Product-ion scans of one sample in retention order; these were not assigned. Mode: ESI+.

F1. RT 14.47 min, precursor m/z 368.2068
[218.0650,6];
[293.2035,4];
[294.1269,4];
[304.1044,6];
[305.1433,14];
[306.0840,5];
[308.2027,100];
[322.1815,27];
[323.0602,29];
[324.2080,7];
[325.2244,5];
[332.1559,11];
[333.0082,24];
[339.3314,6];
[341.1379,7];
[349.1406,22];
[350.1070,75];
[351.0818,83]

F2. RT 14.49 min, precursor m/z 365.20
[231.2159,3];
[232.2887,2];
[273.1931,2];
[275.1189,3];
[287.1222,2];
[301.0328,5];
[305.0616,5];
[311.1451,3];
[319.1501,16];
[320.1517,3];
[321.0338,5];
[323.0919,2];
[329.1076,17];
[330.1864,4];
[337.1831,4];
[346.1695,9];
[347.0515,100];
[348.0525,10]

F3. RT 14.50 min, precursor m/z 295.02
[159.1216,7];
[167.1133,8];
[221.1519,6];
[231.0611,5];
[233.1627,8];
[233.9960,5];
[235.2020,8];
[236.9368,9];
[247.9870,5];
[249.0864,22];
[251.0417,4];
[252.9264,4];
[259.1245,13];
[266.1420,6];
[267.0029,10];
[276.1704,30];
[277.0116,100];
[278.0707,4]

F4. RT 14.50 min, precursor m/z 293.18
[164.9981,5];
[205.0702,3];
[214.9846,8];
[219.1121,7];
[229.0667,6];
[231.0398,4];
[233.0713,9];
[237.2279,4];
[246.2565,3];
[247.1689,24];
[248.1525,3];
[249.1859,6];
[251.1216,5];
[257.0796,11];
[261.0185,3];
[265.1165,39];
[275.1406,100];
[276.1208,5]

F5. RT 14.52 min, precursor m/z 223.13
[120.9632,4];
[134.9563,3];
[139.1077,11];
[149.0997,6];
[151.0662,2];
[159.2052,2];
[163.0966,16];
[165.0362,16];
[167.1193,6];
[177.0153,19];
[179.1521,5];
[181.1264,11];
[181.9636,2];
[187.1536,4];
[195.0409,10];
[204.1869,5];
[205.0506,100]

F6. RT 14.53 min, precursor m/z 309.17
[163.0740,3];
[227.1389,3];
[231.0747,3];
[241.0358,3];
[245.1927,4];
[249.1152,5];
[251.0696,4];
[261.1389,4];
[263.1069,19];
[264.0769,5];
[265.0341,6];
[267.0959,8];
[273.0312,16];
[277.0531,4];
[281.0811,17];
[290.2091,11];
[291.0872,100];
[292.0118,7]

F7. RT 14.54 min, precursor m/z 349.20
[221.2461,3];
[263.0403,2];
[271.0562,5];
[273.1880,4];
[275.1488,3];
[285.2314,6];
[289.1782,9];
[295.0822,2];
[303.1533,15];
[305.1285,4];
[313.1474,20];
[320.9979,3];
[330.3976,8];
[331.0517,100];
[332.0775,4]

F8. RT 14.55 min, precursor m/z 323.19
[151.0653,3];
[206.8762,2];
[235.0432,62];
[244.8454,3];
[249.1183,4];
[261.1611,2];
[263.0499,9];
[267.2254,2];
[269.3033,3];
[277.0370,16];
[279.1230,3];
[281.2042,4];
[287.0912,17];
[291.0624,3];
[295.1520,6];
[305.1005,100];
[305.9898,5]

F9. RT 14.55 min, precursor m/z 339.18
[233.2288,2];
[250.9642,2];
[265.2170,3];
[274.2084,3];
[275.1727,4];
[279.1318,5];
[280.1395,3];
[281.0901,2];
[285.3013,2];
[291.0900,2];
[293.2691,14];
[294.2313,4];
[295.2148,4];
[303.2453,8];
[311.2361,2];
[320.1833,3];
[321.1017,100];
[322.1718,14]

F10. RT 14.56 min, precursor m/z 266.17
[153.0025,4];
[164.1582,2];
[178.1203,4];
[192.1282,3];
[193.9354,5];
[206.2421,7];
[208.1339,5];
[209.1932,5];
[210.1204,4];
[219.1223,3];
[220.1651,13];
[221.1630,10];
[222.0330,12];
[224.1422,6];
[234.1100,4];
[238.2172,6];
[248.0648,100];
[249.1152,20]

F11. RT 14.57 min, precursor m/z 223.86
[139.0840,7];
[149.0116,7];
[161.1000,6];
[162.9443,20];
[165.0787,19];
[167.0717,10];
[177.0468,23];
[178.1090,12];
[179.0863,10];
[181.0666,11];
[181.9438,8];
[182.9928,7];
[187.0064,7];
[191.9539,21];
[195.0769,15];
[196.0762,13];
[205.0091,100];
[206.0407,58]

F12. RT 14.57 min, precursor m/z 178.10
[66.9333,4];
[68.8998,5];
[82.9141,16];
[84.0025,2];
[85.9153,3];
[96.9259,71];
[99.9896,7];
[107.0494,10];
[124.0898,3];
[124.9700,100];
[136.0740,3];
[142.0285,36];
[150.1165,4];
[160.0834,6];
[161.0075,3]

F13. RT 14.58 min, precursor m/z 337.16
[205.0128,2];
[249.3039,3];
[263.1389,2];
[273.0940,4];
[275.2301,3];
[277.1411,4];
[278.2879,2];
[279.0464,3];
[283.2577,3];
[291.1238,15];
[292.2610,6];
[293.0851,3];
[301.1622,11];
[309.1038,4];
[318.3512,3];
[319.0655,100];
[320.0893,6];
[337.1591,3]

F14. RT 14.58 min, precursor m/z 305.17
[151.0258,12];
[189.0291,6];
[207.0487,13];
[217.1542,4];
[229.0844,3];
[230.9892,4];
[241.1451,5];
[245.1887,6];
[249.1410,3];
[258.1544,3];
[259.1324,15];
[261.0658,3];
[263.1441,4];
[269.1660,10];
[277.0649,11];
[286.2294,7];
[287.0820,100];
[288.1347,4]

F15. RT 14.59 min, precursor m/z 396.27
[173.1283,3];
[219.1806,3];
[260.1573,9];
[278.3162,6];
[288.2679,9];
[306.2702,48];
[318.1345,2];
[324.2700,100];
[333.0947,5];
[350.2981,31];
[351.1714,12];
[360.1899,5];
[360.9366,4];
[378.1019,47];
[379.1014,22]

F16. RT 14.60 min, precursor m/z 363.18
[230.1409,6];
[235.0839,3];
[267.1707,2];
[271.0995,4];
[275.1503,2];
[281.2131,2];
[289.2663,3];
[299.1577,8];
[301.2031,3];
[303.0551,5];
[309.3140,4];
[317.0602,12];
[319.1334,5];
[327.1136,21];
[335.1482,4];
[344.1773,6];
[345.0934,100];
[346.2174,9]

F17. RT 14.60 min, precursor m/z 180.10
[66.9742,4];
[68.9947,10];
[80.9842,3];
[82.9783,20];
[86.0568,3];
[97.0101,74];
[99.9274,6];
[107.1221,9];
[124.1622,4];
[124.9297,100];
[133.9226,5];
[135.9915,4];
[137.8940,7];
[142.0271,43];
[148.0364,2];
[151.9538,10];
[161.9576,29];
[162.8878,4]

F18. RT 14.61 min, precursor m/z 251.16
[147.0829,3];
[151.0309,2];
[163.1043,2];
[179.1464,3];
[187.1464,9];
[189.1416,3];
[191.0946,9];
[193.1766,3];
[205.0809,14];
[207.0920,3];
[209.0639,7];
[215.1103,14];
[223.1187,5];
[233.0546,100];
[233.9076,4]

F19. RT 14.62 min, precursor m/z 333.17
[171.0434,3];
[185.1084,3];
[205.1462,5];
[245.1063,4];
[251.0577,3];
[255.1148,2];
[259.2539,3];
[269.1106,7];
[271.1945,4];
[273.2074,8];
[287.0744,20];
[288.1312,3];
[289.1868,6];
[297.0478,15];
[301.1964,4];
[305.0697,4];
[315.1230,100];
[316.1740,3]

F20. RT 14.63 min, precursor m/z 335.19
[207.0693,5];
[229.1099,2];
[257.1225,2];
[271.1853,5];
[273.0834,3];
[275.0826,3];
[289.0845,13];
[289.9877,2];
[291.0829,4];
[293.0854,2];
[299.1307,13];
[303.1129,2];
[307.1434,2];
[317.0892,100];
[318.1564,4]

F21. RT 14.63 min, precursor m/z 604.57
[475.9240,5];
[477.2102,5];
[505.0670,5];
[526.2456,5];
[543.3028,6];
[550.2806,6];
[558.1407,10];
[559.0514,8];
[560.1869,16];
[561.1001,18];
[564.9323,6];
[568.0962,14];
[569.1808,20];
[573.1153,13];
[574.0960,7];
[586.0764,100];
[587.0475,60];
[594.8843,7]

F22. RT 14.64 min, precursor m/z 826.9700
[453.3480,9];
[601.2382,12];
[635.3047,8];
[697.9634,10];
[700.0737,13];
[721.9688,8];
[754.2132,8];
[755.0703,15];
[764.2961,8];
[772.2497,39];
[782.3217,17];
[790.3967,47];
[791.1348,25];
[795.2508,10];
[806.2795,21];
[808.1305,100];
[809.2308,64];
[810.3203,9]

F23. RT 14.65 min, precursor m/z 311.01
[147.0150,8];
[164.9094,10];
[199.1531,7];
[223.1287,4];
[225.0765,17];
[233.0672,4];
[251.0361,12];
[253.0968,4];
[265.1086,25];
[266.1637,4];
[267.0602,9];
[269.1345,7];
[275.0883,5];
[279.0918,5];
[282.2476,4];
[283.0924,13];
[291.9890,8];
[293.0878,100]

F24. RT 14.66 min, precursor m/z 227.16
[96.8887,3];
[142.9884,3];
[156.9578,2];
[163.1050,7];
[166.9715,8];
[167.9997,8];
[169.0418,12];
[171.0696,6];
[181.0147,14];
[182.0480,2];
[182.7899,4];
[185.0520,10];
[191.1306,9];
[195.1221,4];
[199.1218,15];
[209.0534,100];
[210.0822,5];
[212.0717,2]

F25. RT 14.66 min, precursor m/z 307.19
[151.0857,3];
[179.0505,5];
[187.1546,3];
[201.0461,3];
[207.1040,3];
[233.0736,5];
[243.2102,6];
[245.1664,4];
[247.1961,8];
[261.0476,16];
[261.9999,5];
[263.0145,5];
[265.1487,4];
[271.0997,18];
[279.1783,3];
[288.2442,3];
[289.0602,100];
[290.0071,6]

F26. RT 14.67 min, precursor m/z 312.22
[160.0361,6];
[200.0961,5];
[209.2018,4];
[226.0606,5];
[228.1967,7];
[248.0493,12];
[249.0998,11];
[252.1351,93];
[266.1154,24];
[266.9861,99];
[268.2332,8];
[270.1826,5];
[276.1145,9];
[277.1855,4];
[282.2449,5];
[284.1232,7];
[294.0527,100];
[295.0710,48]

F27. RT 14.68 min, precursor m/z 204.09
[125.9691,42];
[138.0398,8];
[144.1632,8];
[159.0822,2];
[160.0631,5];
[161.1081,7];
[161.9677,6];
[168.0274,33];
[176.0956,12];
[185.9821,100];
[186.8489,6];
[189.0156,4]

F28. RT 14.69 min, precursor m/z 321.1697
[195.0848,2];
[233.0589,18];
[235.1496,3];
[243.1910,3];
[246.1232,41];
[257.0523,9];
[259.0854,4];
[261.0771,7];
[263.1916,5];
[275.0151,13];
[276.1747,2];
[277.1114,5];
[279.0798,5];
[285.0652,11];
[291.1813,3];
[293.1904,6];
[303.0678,100];
[304.0881,4]

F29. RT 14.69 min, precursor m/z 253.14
[125.1016,3];
[164.9389,4];
[169.0044,3];
[179.0434,5];
[180.9590,3];
[189.1970,4];
[193.1060,11];
[195.1870,9];
[197.0743,8];
[204.1289,3];
[207.1590,15];
[209.0349,5];
[211.2077,5];
[217.0491,17];
[225.1340,6];
[234.1484,4];
[234.9982,100];
[235.9740,4]

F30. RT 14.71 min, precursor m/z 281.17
[165.0114,2];
[173.1004,3];
[198.9755,2];
[206.9969,3];
[217.1893,6];
[219.1163,6];
[220.9751,9];
[225.0474,3];
[235.1273,11];
[236.0965,4];
[237.1294,8];
[239.0909,4];
[245.0426,17];
[249.0188,5];
[253.1255,9];
[262.2744,3];
[263.1167,100];
[264.1435,7]

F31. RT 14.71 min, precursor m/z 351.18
[241.0824,3];
[259.0975,3];
[261.1438,3];
[271.2239,2];
[279.2072,3];
[287.2259,7];
[289.1660,4];
[291.2389,4];
[297.1393,5];
[305.1759,14];
[306.1791,5];
[307.2628,3];
[315.1188,19];
[319.2860,3];
[323.2032,3];
[332.1782,4];
[333.1290,100];
[333.9217,9]

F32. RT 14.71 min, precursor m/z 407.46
[279.1589,3];
[290.1942,2];
[297.0643,3];
[317.3022,2];
[319.2120,3];
[329.2270,4];
[335.2767,3];
[343.2849,3];
[344.1512,3];
[347.2511,6];
[361.1204,15];
[362.1301,8];
[363.1398,7];
[364.3877,3];
[371.1896,18];
[379.0094,3];
[389.1190,100];
[390.1531,22]

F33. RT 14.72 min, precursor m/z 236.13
[147.0662,5];
[151.9626,11];
[162.0913,17];
[163.0446,6];
[176.1300,6];
[178.1355,5];
[179.0385,6];
[180.0482,22];
[190.1066,46];
[192.1643,28];
[193.0952,8];
[194.0459,15];
[200.1819,5];
[204.1612,4];
[207.1505,4];
[208.1000,36];
[218.0563,100];
[219.0748,5]

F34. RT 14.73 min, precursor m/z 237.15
[133.0462,3];
[135.0078,3];
[149.0320,4];
[153.0692,4];
[159.0769,19];
[161.0351,4];
[163.0255,8];
[173.0910,7];
[177.0800,28];
[179.0952,6];
[181.1535,7];
[191.0348,27];
[193.1628,7];
[195.1157,13];
[201.0306,7];
[205.1885,5];
[209.1372,7];
[219.0905,100]

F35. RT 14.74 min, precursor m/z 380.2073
[116.0122,8];
[119.0404,8];
[160.9354,6];
[172.0700,4];
[190.0750,11];
[233.1317,4];
[234.0514,20];
[276.0952,100];
[294.1491,3];
[317.1822,6];
[334.1136,4];
[335.0094,11];
[336.3148,3];
[338.1299,60];
[344.1044,6];
[345.0264,10];
[362.1020,50];
[363.1120,29]

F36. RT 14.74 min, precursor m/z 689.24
[195.2378,4];
[244.2008,5];
[458.9978,5];
[489.1320,5];
[607.2703,8];
[609.0292,6];
[613.2217,5];
[624.3819,4];
[627.3343,6];
[635.1365,8];
[644.2649,16];
[645.2950,6];
[653.1887,32];
[657.4813,7];
[670.3699,42];
[671.1529,100];
[672.1934,12];
[680.3550,7]

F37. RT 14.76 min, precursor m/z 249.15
[134.8845,2];
[147.1252,4];
[160.9637,3];
[171.1279,3];
[175.0818,4];
[178.9169,2];
[185.0498,3];
[189.0168,7];
[191.0652,4];
[193.1800,5];
[203.0832,23];
[204.0167,2];
[205.1999,6];
[207.0208,10];
[213.0430,10];
[221.1238,9];
[231.0946,100];
[232.0095,4]

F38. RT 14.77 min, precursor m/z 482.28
[345.1736,8];
[368.2278,7];
[418.1055,8];
[419.2168,12];
[420.1418,9];
[428.9208,15];
[435.1959,7];
[435.9959,13];
[437.1650,23];
[438.1627,24];
[439.3799,11];
[445.2533,8];
[446.1117,19];
[447.1437,31];
[454.3196,9];
[463.3405,44];
[464.1626,100];
[465.1551,75]

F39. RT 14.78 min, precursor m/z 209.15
[121.1334,4];
[124.0202,3];
[125.0555,3];
[135.0739,3];
[149.0519,15];
[151.0458,8];
[153.0606,5];
[163.0312,14];
[163.9899,3];
[166.9975,15];
[173.1981,5];
[180.9525,12];
[191.0952,100];
[192.1452,4];
[194.0496,3]

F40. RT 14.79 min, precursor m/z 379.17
[251.0285,4];
[297.0042,4];
[299.2452,3];
[305.2048,3];
[315.0107,11];
[317.1714,3];
[319.0362,7];
[325.2590,3];
[333.0823,19];
[334.2184,6];
[335.1487,7];
[343.0626,20];
[347.2573,3];
[349.0585,4];
[351.1177,4];
[360.1075,8];
[361.0847,100];
[361.9536,10]

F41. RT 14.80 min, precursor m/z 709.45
[296.0674,4];
[455.2371,4];
[513.1476,4];
[564.3389,5];
[611.6514,5];
[621.1296,4];
[647.0695,8];
[649.6049,3];
[663.0019,4];
[664.2445,3];
[665.1378,17];
[666.3276,6];
[673.2413,16];
[674.0731,8];
[677.2458,5];
[681.0543,7];
[691.0981,100];
[692.0151,15]

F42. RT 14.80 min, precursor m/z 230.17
[155.9798,2];
[184.0973,2];
[195.0627,3];
[202.0689,7];
[212.0694,19];
[213.0315,100]

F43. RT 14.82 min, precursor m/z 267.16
[177.0490,2];
[183.1584,6];
[185.0768,8];
[189.0835,7];
[190.9776,2];
[195.1482,2];
[203.0422,14];
[207.0676,11];
[209.1029,8];
[219.2016,3];
[221.0617,17];
[222.9689,2];
[224.9728,5];
[231.1020,14];
[235.0512,4];
[239.0306,9];
[249.0473,100];
[250.0139,5]

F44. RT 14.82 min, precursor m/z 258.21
[183.1760,5];
[188.0424,9];
[197.1632,5];
[198.0116,7];
[199.2207,6];
[202.1037,8];
[212.0816,13];
[213.0660,18];
[214.1398,10];
[215.2245,7];
[216.0591,16];
[217.1645,8];
[222.0650,7];
[227.2117,4];
[230.2799,22];
[231.1432,11];
[240.0658,100];
[240.9967,50]

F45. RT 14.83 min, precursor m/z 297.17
[173.1056,3];
[177.0584,2];
[205.1030,3];
[223.2016,3];
[224.8270,3];
[233.1282,3];
[237.0161,12];
[241.0390,3];
[251.0989,17];
[252.0651,3];
[253.0598,5];
[255.1758,4];
[261.1820,12];
[265.0256,3];
[269.1463,8];
[278.1336,3];
[279.0497,100];
[280.0694,14]

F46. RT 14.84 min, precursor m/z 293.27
[219.1399,72];
[220.0779,100];
[233.0860,3];
[247.0731,5];
[257.1528,4];
[265.0644,6];
[275.1045,31]

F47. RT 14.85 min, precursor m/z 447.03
[319.1867,3];
[346.9832,2];
[373.1505,3];
[382.9737,12];
[385.0896,3];
[387.2374,3];
[393.0383,4];
[400.9712,12];
[402.1869,3];
[410.1479,3];
[411.0125,18];
[428.1412,39];
[428.9744,100];
[430.0946,3]

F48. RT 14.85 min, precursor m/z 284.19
[134.9124,4];
[169.8373,6];
[212.1561,3];
[224.0700,16];
[225.9733,4];
[228.1322,4];
[238.0642,8];
[239.0307,11];
[240.0458,6];
[241.1583,4];
[242.1037,5];
[248.1487,10];
[249.3105,4];
[254.2089,5];
[256.1082,14];
[265.2126,6];
[266.0847,100];
[266.9955,71]

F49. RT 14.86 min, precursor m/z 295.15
[167.1072,8];
[220.1049,7];
[221.1191,19];
[222.1590,5];
[231.1264,4];
[233.0974,5];
[235.0835,6];
[237.0469,10];
[249.0439,13];
[250.0856,4];
[251.1270,4];
[253.0832,6];
[259.1751,11];
[263.0244,6];
[267.1110,7];
[276.1344,6];
[277.0472,100];
[278.1310,7]

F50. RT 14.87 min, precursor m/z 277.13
[157.1784,4];
[189.0269,4];
[193.1662,4];
[202.8896,58];
[205.0096,3];
[213.1448,7];
[215.1012,6];
[216.9353,8];
[218.9390,4];
[221.0607,9];
[230.8104,52];
[233.1906,6];
[234.1472,4];
[235.2020,12];
[241.0308,8];
[249.2169,11];
[259.0903,100];
[260.0273,11]

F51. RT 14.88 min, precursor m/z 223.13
[134.9864,2];
[138.9729,3];
[149.0055,9];
[161.1414,3];
[162.9686,20];
[164.9608,7];
[166.9445,4];
[176.9789,15];
[179.0033,5];
[181.0859,6];
[181.8889,2];
[187.1006,5];
[195.1034,6];
[204.1791,2];
[205.0095,100];
[206.0007,3]

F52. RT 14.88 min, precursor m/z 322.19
[146.1721,3];
[220.9057,4];
[230.8592,4];
[258.1203,5];
[259.0883,3];
[259.9950,4];
[262.0379,6];
[263.2795,3];
[266.2408,3];
[276.0048,9];
[276.9047,58];
[278.0905,5];
[280.1255,3];
[286.0024,9];
[290.0854,6];
[294.2188,8];
[304.0665,100];
[305.0110,24]

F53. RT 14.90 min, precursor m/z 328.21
[164.8724,6];
[210.7968,3];
[216.0345,2];
[236.2891,3];
[265.1034,4];
[266.1659,3];
[281.9803,5];
[283.1327,27];
[284.1586,5];
[292.1483,4];
[293.0042,24];
[300.1727,17];
[310.2003,50];
[311.0013,100]

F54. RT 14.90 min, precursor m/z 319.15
[191.1573,3];
[241.0124,2];
[245.1299,7];
[255.0667,6];
[259.2311,5];
[261.1033,4];
[273.1180,14];
[275.0945,4];
[276.9712,5];
[283.0702,14];
[291.1278,5];
[301.1205,100];
[301.9671,3]

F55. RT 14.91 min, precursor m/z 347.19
[223.0489,2];
[245.2238,3];
[255.2337,3];
[259.2427,2];
[265.0915,4];
[283.0164,8];
[285.1472,6];
[287.1344,7];
[301.1595,19];
[302.1253,4];
[303.1117,6];
[311.1548,16];
[312.1694,2];
[315.0650,4];
[319.1319,4];
[328.1104,4];
[329.0857,100];
[330.1258,5]

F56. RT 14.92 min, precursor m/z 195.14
[110.9384,3];
[118.9421,2];
[121.0459,14];
[135.0385,16];
[137.0571,11];
[138.1161,4];
[139.1527,3];
[149.1178,10];
[151.0559,3];
[153.0438,5];
[159.0883,7];
[163.1156,4];
[167.0577,4];
[177.0929,100];
[178.1193,3]

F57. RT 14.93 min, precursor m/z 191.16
[101.0061,4];
[104.8602,3];
[114.9231,84];
[117.0702,9];
[119.0674,4];
[121.1149,5];
[130.9563,7];
[133.0275,5];
[135.0148,8];
[144.9976,4];
[146.9455,9];
[149.0002,21];
[149.9804,37];
[163.0913,36];
[167.8820,5];
[173.0410,100];
[174.2168,4];
[175.0797,15]

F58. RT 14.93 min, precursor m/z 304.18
[175.9636,5];
[202.9973,6];
[218.1354,3];
[230.2492,3];
[240.3050,4];
[244.2037,4];
[258.0417,12];
[259.2288,7];
[260.1714,13];
[261.1718,5];
[262.2427,5];
[267.1119,4];
[268.1455,7];
[276.1976,7];
[277.0283,3];
[285.1775,13];
[286.0838,100];
[287.0499,19]

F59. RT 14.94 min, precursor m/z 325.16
[191.1348,3];
[195.0294,2];
[209.1461,3];
[212.0242,3];
[233.0441,3];
[251.0751,3];
[263.2953,3];
[265.2177,4];
[268.1011,31];
[269.1136,51];
[278.9880,10];
[280.3220,2];
[281.0531,4];
[283.1225,6];
[289.1830,10];
[297.1192,7];
[307.0255,100];
[308.0439,4]

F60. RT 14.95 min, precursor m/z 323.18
[220.9841,4];
[235.0383,4];
[245.0948,4];
[249.1996,6];
[259.2096,4];
[261.0875,4];
[263.1552,6];
[265.2008,4];
[269.1939,3];
[277.0907,17];
[277.9061,4];
[287.0566,14];
[291.3426,3];
[295.2185,5];
[304.2459,3];
[305.1226,100];
[306.0443,7];
[323.1789,6]

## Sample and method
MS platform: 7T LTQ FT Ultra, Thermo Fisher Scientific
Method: reverse phase LC, positive ESI, FT-ICR
Run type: pooled QC
Project: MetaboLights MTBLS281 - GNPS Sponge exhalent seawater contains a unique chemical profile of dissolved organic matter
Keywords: Coral reef sea water
